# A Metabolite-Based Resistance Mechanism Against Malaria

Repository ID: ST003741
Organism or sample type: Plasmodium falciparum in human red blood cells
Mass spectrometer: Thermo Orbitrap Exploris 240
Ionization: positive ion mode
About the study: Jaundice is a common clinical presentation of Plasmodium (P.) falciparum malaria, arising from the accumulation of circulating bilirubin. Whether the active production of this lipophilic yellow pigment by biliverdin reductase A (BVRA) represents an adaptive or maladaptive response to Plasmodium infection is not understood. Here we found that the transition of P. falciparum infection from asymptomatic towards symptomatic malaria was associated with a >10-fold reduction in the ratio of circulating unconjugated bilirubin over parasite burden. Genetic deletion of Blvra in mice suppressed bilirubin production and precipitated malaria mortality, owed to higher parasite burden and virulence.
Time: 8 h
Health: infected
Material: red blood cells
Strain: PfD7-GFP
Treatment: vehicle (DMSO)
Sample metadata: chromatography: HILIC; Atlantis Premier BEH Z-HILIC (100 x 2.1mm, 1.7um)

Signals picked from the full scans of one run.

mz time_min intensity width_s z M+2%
388.1481 9.23 6.7e4 11 - -
115.1227 9.25 5.0e5 40 - -
217.1178 9.25 3.8e5 15 1 -
146.1649 9.28 3.2e5 22 - -
114.0911 9.31 1.5e5 59 1 -
75.0932 9.33 6.7e4 58 - -
265.2018 9.34 7.8e4 10 1 -
206.1019 9.34 7.2e4 9 - -
226.9511 9.36 1.0e5 17 - -
375.3209 9.37 8.2e4 30 - -
69.0446 9.37 7.5e4 62 - -
494.8106 9.37 6.8e4 7 - -
195.1224 9.39 2.5e5 54 - -
100.1118 9.39 1.5e5 36 - -
143.1540 9.39 1.3e5 60 - -
439.1815 9.39 8.2e4 10 1 -
90.0547 9.40 3.5e5 4 - -
385.1281 9.40 1.2e5 9 1 -
116.1067 9.40 9.4e4 61 - -
182.1648 9.42 2.1e5 45 - -
240.1801 9.42 1.3e5 31 1 -
74.0976 9.42 1.2e5 14 - -
305.1476 9.42 1.1e5 14 1 43
157.1332 9.42 9.8e4 60 - -
130.1587 9.43 3.5e5 27 - -
102.1275 9.43 2.4e5 63 - -
113.1071 9.45 4.2e5 43 - -
256.1750 9.45 1.1e5 58 - -
242.9249 9.45 6.6e4 19 - -
284.2062 9.47 1.2e5 52 - -
103.1227 9.48 7.4e4 30 - -
139.1227 9.50 3.4e5 12 - -
166.0528 9.50 3.2e5 5 - -
184.1804 9.50 2.9e5 62 - -
167.1539 9.50 1.6e5 15 - -
247.1082 9.53 2.1e5 4 - -
327.1292 9.53 2.0e5 11 1 -
352.2451 9.53 1.1e5 4 - -
351.0564 9.53 7.3e4 4 - -
190.1256 9.53 6.9e4 61 - -
299.0431 9.54 5.2e5 6 - -
64.0156 9.54 3.8e5 36 - -
543.1496 9.54 1.4e5 4 - -
172.1329 9.56 1.2e5 58 - -
317.0069 9.56 7.2e4 4 - -
537.1414 9.57 3.7e5 5 - -
629.2254 9.57 3.4e5 4 - -
88.0747 9.57 2.8e5 14 - -
775.2390 9.57 1.9e5 4 - -
298.1538 9.57 1.4e5 4 - -
552.0969 9.57 1.0e5 4 - -
172.0667 9.59 6.0e5 9 - -
748.2741 9.59 4.4e5 4 1 -
285.1385 9.59 3.3e5 5 - -
618.7356 9.59 2.8e5 5 2 -
410.1648 9.60 6.2e5 8 - -
864.8210 9.60 5.0e5 5 2 -
81.9209 9.60 4.7e5 6 - -
286.1590 9.60 3.4e5 17 - -
302.1138 9.60 2.9e5 17 - -
522.2615 9.60 2.0e5 15 - -
186.9806 9.60 1.7e5 59 - -
503.2002 9.62 4.9e5 13 - -
239.1541 9.62 4.0e5 7 - -
521.2407 9.62 3.4e5 16 - -
239.0755 9.62 3.2e5 6 - -
199.1801 9.64 1.5e5 66 - -
864.3199 9.65 5.9e5 6 - -
854.3282 9.65 5.1e5 10 1 35
243.1052 9.65 2.9e5 11 - -
295.0249 9.65 1.6e5 16 - -
79.0210 9.65 1.2e5 11 - -
312.1946 9.67 4.2e5 17 - -
481.2054 9.67 4.1e5 8 - -
152.0364 9.67 3.7e5 9 - -
74.0597 9.67 2.1e5 20 - -
86.0962 9.67 1.5e5 38 - -
119.3017 9.68 3.6e5 7 - -
405.1545 9.68 1.8e5 7 - -
760.3595 9.71 5.4e5 11 - -
242.0981 9.71 3.6e5 10 - -
99.0897 9.71 3.3e5 10 - -
221.0949 9.71 3.2e5 11 - -
79.5899 9.71 2.0e5 8 - -
543.1125 9.71 1.5e5 10 - -
99.0909 9.73 5.7e5 10 - -
481.1950 9.73 3.4e5 9 - -
237.0901 9.73 2.6e5 8 - -
541.1138 9.73 2.5e5 12 - -
60.0275 9.73 2.2e5 11 - -
732.3286 9.73 2.0e5 6 - -
258.1093 9.74 5.5e5 7 - -
477.1752 9.74 4.8e5 12 - -
734.7787 9.74 4.7e5 11 2 -
539.1168 9.74 4.0e5 14 - -
854.8278 9.74 3.5e5 7 - -
846.8421 9.76 3.5e5 7 - -
265.1017 9.77 4.3e5 15 - -
247.1283 9.77 3.7e5 12 - -
745.7726 9.77 3.1e5 3 - -
756.2586 9.77 2.7e5 8 - -
131.1176 9.77 2.3e5 63 - -
502.1850 9.77 1.8e5 6 - -
618.2343 9.79 5.5e5 4 2 -
759.2653 9.79 4.9e5 3 - -
114.0659 9.79 4.8e5 26 - -
274.0916 9.79 1.3e5 11 - -
334.1599 9.79 9.4e4 4 - -
166.0859 9.79 8.4e4 122 - -
521.1674 9.80 4.4e5 4 - -
64.0156 9.80 3.0e5 8 - -
537.1418 9.80 2.9e5 4 - -
194.1170 9.80 2.7e5 3 - -
76.0391 9.80 2.3e5 16 - -
129.1019 9.80 1.9e5 5 - -
298.1536 9.80 1.6e5 4 - -
300.2011 9.80 1.4e5 239 - -
299.0431 9.82 3.2e5 6 - -
616.1752 9.82 1.5e5 85 - -
217.1042 9.82 1.2e5 54 - -
104.0703 9.82 9.0e4 139 - -
241.1542 9.82 7.8e4 32 - -
132.0765 9.82 6.8e4 17 - -
159.1489 9.82 6.8e4 131 - -
184.1804 9.83 2.5e5 6 - -
88.0754 9.83 2.2e5 17 - -
406.1311 9.83 1.7e5 7 - -
494.8106 9.83 1.0e5 8 - -
144.1380 9.83 8.2e4 94 - -
279.6856 9.85 2.0e5 12 - -
368.2189 9.85 1.4e5 7 1 -
162.1121 9.85 1.0e5 19 - -
97.0758 9.85 8.4e4 153 - -
69.0446 9.85 8.2e4 286 - -
113.1071 9.87 4.8e5 12 - -
203.2226 9.87 4.5e5 39 - -
139.1227 9.87 2.9e5 156 - -
129.1020 9.87 2.2e5 45 - -
118.0860 9.88 5.2e5 15 - -
194.1171 9.88 4.4e5 24 - -
115.1227 9.88 3.8e5 11 - -
100.1118 9.88 1.4e5 14 - -
76.0391 9.90 3.6e5 9 - -
154.1335 9.90 3.0e5 13 - -
148.0794 9.90 2.9e5 4 - -
312.1907 9.90 1.1e5 7 - -
247.1082 9.91 5.6e5 14 1 5
185.0319 9.91 5.5e5 3 - -
256.1750 9.91 1.3e5 358 - -
114.0659 9.93 3.9e5 23 - -
147.0719 9.93 1.3e5 4 - -
375.0649 9.93 7.1e4 13 - -
233.0781 9.93 6.6e4 31 - -
359.0907 9.96 1.9e5 11 - -
527.1414 9.96 1.1e5 11 - -
167.0213 9.96 1.0e5 5 - -
890.8805 9.96 9.1e4 5 - -
472.2393 9.96 8.8e4 10 - -
262.1281 9.96 7.1e4 8 - -
173.0780 9.96 6.6e4 66 - -
147.0799 9.97 2.4e5 8 - -
252.1437 9.97 2.1e5 13 1 -
234.1208 9.97 1.4e5 12 - -
113.1071 9.99 3.9e5 4 - -
346.0562 9.99 1.5e5 10 - -
245.9929 9.99 1.5e5 9 - -
682.1576 9.99 1.3e5 7 1 -
372.0441 9.99 9.1e4 10 - -
698.1318 9.99 7.1e4 6 - -
300.0837 9.99 7.0e4 13 - -
385.1744 10.00 4.1e5 8 1 -
492.1252 10.00 2.7e5 6 1 -
514.1069 10.00 2.5e5 7 1 -
151.0474 10.00 2.4e5 6 - -
101.0707 10.00 2.4e5 9 - -
293.0838 10.00 1.0e5 7 - -
350.0624 10.00 8.9e4 9 - -
245.0200 10.00 6.8e4 11 - -
225.1263 10.02 5.1e5 11 - -
152.0315 10.02 2.2e5 9 - -
477.1607 10.02 1.3e5 7 1 -
371.0464 10.02 1.3e5 10 - -
331.0918 10.02 1.0e5 10 - -
495.1333 10.02 9.1e4 8 - -
349.0645 10.02 8.2e4 11 - -
207.0138 10.04 2.6e5 13 - -
147.0791 10.04 2.5e5 5 - -
315.1269 10.04 2.4e5 8 - -
250.0948 10.04 2.0e5 11 - -
337.1088 10.04 1.6e5 9 - -
499.1427 10.04 8.8e4 9 - -
505.1595 10.04 8.8e4 9 - -
619.3522 10.07 8.7e4 40 - -
210.1961 10.10 9.2e4 151 - -
233.1128 10.10 6.6e4 10 - -
184.1804 10.11 2.4e5 23 - -
113.1071 10.13 4.3e5 20 - -
192.9982 10.19 1.9e5 11 - -
191.1386 10.19 8.2e4 9 - -
347.0333 10.19 7.0e4 9 - -
177.0243 10.21 5.3e5 11 1 -
146.1649 10.21 3.9e5 27 - -
252.1438 10.21 1.1e5 10 - -
247.1082 10.22 5.2e5 10 1 -
87.0550 10.22 4.1e5 7 - -
115.1227 10.22 3.9e5 20 - -
155.0424 10.22 2.3e5 6 - -
171.0163 10.22 1.9e5 6 - -
331.0595 10.22 1.7e5 8 - -
343.0152 10.22 1.1e5 6 - -
303.0606 10.22 1.1e5 8 - -
117.1384 10.22 9.5e4 190 - -
485.0946 10.22 8.7e4 6 - -
88.0391 10.22 8.3e4 8 - -
344.0130 10.22 8.1e4 7 - -
450.1005 10.22 7.5e4 6 - -
305.1238 10.22 7.0e4 15 - -
321.0333 10.22 6.8e4 8 - -
322.0312 10.22 6.7e4 6 - -
225.1263 10.24 4.9e5 8 1 5
284.1059 10.24 2.1e5 6 1 -
434.1266 10.24 1.2e5 7 - -
537.1937 10.24 1.1e5 5 - -
104.1067 10.24 1.1e5 7 - -
277.0614 10.24 9.5e4 9 - -
116.0340 10.24 7.1e4 7 - -
472.0603 10.24 7.0e4 6 - -
841.2766 10.24 6.9e4 9 - -
318.0250 10.25 1.6e5 6 - -
114.0911 10.25 1.4e5 200 - -
70.0650 10.25 6.7e4 44 - -
700.8604 10.27 2.1e5 16 2 -
79.0210 10.27 1.0e5 240 - -
841.2193 10.27 7.3e4 6 - -
291.0142 10.27 7.3e4 6 - -
504.2104 10.27 6.9e4 6 - -
118.0860 10.28 5.0e5 25 1 3
146.1649 10.28 4.2e5 26 1 -
110.0567 10.28 2.0e5 7 - -
60.0442 10.28 1.8e5 13 - -
143.1540 10.28 1.1e5 151 - -
264.0854 10.28 8.1e4 9 - -
130.1587 10.30 3.4e5 36 - -
184.1804 10.30 2.5e5 121 - -
182.1648 10.30 2.0e5 147 - -
112.0948 10.30 8.6e4 70 - -
365.1046 10.30 7.0e4 8 - -
74.0943 10.31 6.9e4 5 - -
114.0659 10.33 3.5e5 44 - -
116.1067 10.33 1.0e5 198 - -
245.1127 10.41 3.8e5 11 1 -
157.1332 10.41 9.9e4 238 - -
276.1548 10.44 7.6e4 10 - -
115.1227 10.48 4.0e5 40 - -
195.1543 10.48 2.9e5 9 - -
189.1342 10.48 2.7e5 10 1 -
247.0572 10.50 1.6e5 6 - -
593.8458 10.51 1.1e5 19 2 -
384.1870 10.55 6.2e5 9 1 -
593.3441 10.58 1.8e5 17 1 -
72.0806 10.59 2.6e5 84 1 -
365.1046 10.61 3.0e5 7 1 -
433.0920 10.61 1.3e5 9 1 -
156.1492 10.61 9.3e4 73 - -
427.0750 10.61 9.0e4 9 - -
449.0659 10.61 6.9e4 9 - -
255.1005 10.62 5.1e5 7 1 4
323.1442 10.62 4.2e5 8 1 -
381.0786 10.62 9.7e4 7 - -
360.1494 10.62 8.6e4 7 - -
344.0904 10.64 1.6e5 8 1 -
239.1168 10.69 7.6e4 8 - -
494.8108 10.73 9.0e4 11 - -
274.0917 10.75 5.4e5 7 1 -
375.2231 10.76 4.7e5 8 1 -
314.0840 10.76 1.4e5 8 1 -
292.1022 10.76 1.1e5 8 - -
841.2773 10.79 8.5e4 5 - -
841.3328 10.81 6.8e4 13 - -
159.0761 10.85 2.1e5 9 - -
348.0697 10.87 3.6e5 17 1 -
198.0846 10.89 2.5e5 10 1 -
118.0860 10.92 5.1e5 39 - -
214.0585 10.92 2.3e5 6 - -
361.0588 10.93 1.1e5 10 - -
148.0554 10.93 9.4e4 8 - -
192.0240 10.95 3.7e5 11 1 -
524.2816 10.95 2.7e5 7 1 -
288.2025 10.95 1.3e5 6 - -
207.9979 10.95 1.1e5 12 - -
247.1083 10.95 1.0e5 9 - -
355.0419 10.95 7.8e4 10 - -
218.1243 10.96 3.3e5 6 1 -
148.0562 10.96 2.0e5 6 - -
333.0599 10.96 2.0e5 9 1 -
148.0632 10.96 1.8e5 7 - -
351.1577 10.96 8.5e4 7 - -
841.4992 10.96 6.9e4 6 - -
374.0122 10.96 6.7e4 8 - -
495.0772 10.98 2.2e5 6 1 -
517.0591 10.98 1.6e5 6 1 -
351.0326 10.98 1.6e5 7 - -
290.1341 10.98 1.1e5 6 - -
352.0304 10.98 1.1e5 7 - -
348.0244 10.98 1.1e5 5 - -
246.9769 10.98 9.9e4 5 - -
227.0336 10.98 8.6e4 13 - -
852.1381 10.98 8.4e4 9 2 -
170.0420 10.98 7.6e4 8 - -
642.1301 10.98 7.2e4 5 - -
102.0547 10.99 5.4e5 6 1 -
147.0762 10.99 1.5e5 7 - -
480.1128 10.99 1.0e5 7 - -
890.9993 10.99 9.5e4 7 - -
353.0280 10.99 7.1e4 8 - -
841.5551 10.99 7.0e4 11 - -
225.1263 11.01 4.5e5 8 1 -
263.0822 11.01 3.4e5 8 1 -
231.0971 11.01 2.2e5 13 1 -
277.0614 11.01 1.5e5 8 - -
439.1791 11.01 1.4e5 8 1 -
177.0867 11.01 1.3e5 7 - -
373.0145 11.01 1.1e5 8 - -
890.5873 11.01 1.1e5 3 - -
399.1866 11.01 8.3e4 6 - -
890.7044 11.01 7.4e4 11 - -
168.0685 11.01 7.3e4 13 - -
252.1438 11.01 6.6e4 13 - -
114.0659 11.02 3.6e5 39 - -
233.1604 11.02 2.5e5 6 1 -
374.3007 11.02 1.7e5 43 1 -
455.1530 11.02 1.2e5 6 - -
852.3058 11.02 8.6e4 11 - -
470.1086 11.05 1.8e5 8 1 -
283.1430 11.05 6.9e4 15 - -
74.0978 11.07 1.1e5 5 - -
397.2050 11.07 9.7e4 8 - -
74.0984 11.07 7.4e4 4 - -
216.0627 11.10 5.9e5 7 1 -
238.0447 11.10 1.0e5 9 - -
890.7640 11.10 6.7e4 6 - -
289.1577 11.16 1.2e5 16 2 -
890.8221 11.19 8.5e4 4 - -
375.3210 11.26 1.6e5 95 - -
115.1227 11.27 3.3e5 214 - -
369.0753 11.27 1.1e5 7 - -
392.1513 11.27 1.0e5 6 - -
288.1008 11.29 7.8e4 6 - -
841.1656 11.30 8.6e4 7 - -
352.0543 11.32 1.6e5 11 - -
409.1533 11.32 8.2e4 7 - -
346.0463 11.33 3.0e5 7 1 6
615.1735 11.33 1.6e5 6 - -
309.0883 11.33 1.1e5 6 - -
637.1555 11.33 1.1e5 6 1 -
368.0282 11.33 9.3e4 10 - -
494.8107 11.33 8.1e4 6 - -
194.1171 11.38 3.8e5 15 - -
890.8819 11.38 8.1e4 9 - -
374.1551 11.41 1.0e5 7 - -
167.0124 11.49 3.2e5 96 - -
252.1073 11.49 1.6e5 7 - -
309.1287 11.49 1.6e5 7 1 -
156.1492 11.52 2.5e5 9 1 -
457.1677 11.53 2.3e5 9 1 8
474.1027 11.58 3.0e5 6 1 -
494.8107 11.61 7.9e4 9 - -
185.6296 11.64 1.6e5 6 - -
206.6502 11.64 7.4e4 23 - -
890.7047 11.67 1.6e5 18 - -
194.1171 11.69 3.8e5 11 - -
240.1801 11.69 1.5e5 74 - -
841.6115 11.69 1.3e5 6 - -
891.0589 11.69 8.9e4 5 - -
113.1071 11.70 4.0e5 51 - -
146.1649 11.70 3.3e5 31 1 -
102.1275 11.70 2.6e5 295 - -
890.6461 11.70 1.8e5 7 - -
284.2062 11.70 1.3e5 75 - -
411.2958 11.70 9.7e4 22 - -
375.2231 11.70 7.2e4 7 - -
841.4994 11.72 1.5e5 6 - -
797.1579 11.72 1.4e5 19 - -
137.0454 11.72 1.4e5 5 - -
370.2459 11.72 7.9e4 9 - -
841.3885 11.73 2.2e5 4 - -
890.9407 11.73 1.3e5 14 - -
841.5562 11.73 9.8e4 7 - -
890.5871 11.73 9.5e4 11 - -
796.8945 11.73 9.1e4 8 - -
74.0977 11.73 8.9e4 11 - -
797.2635 11.73 8.6e4 14 - -
797.1057 11.75 1.5e5 14 - -
223.6337 11.75 1.1e5 8 - -
179.6268 11.76 9.4e4 11 - -
446.2599 11.78 1.6e5 8 1 -
843.6664 11.78 9.8e4 7 - -
357.2343 11.80 2.4e5 13 1 -
357.2606 11.80 1.6e5 13 - -
253.0848 11.80 9.0e4 7 - -
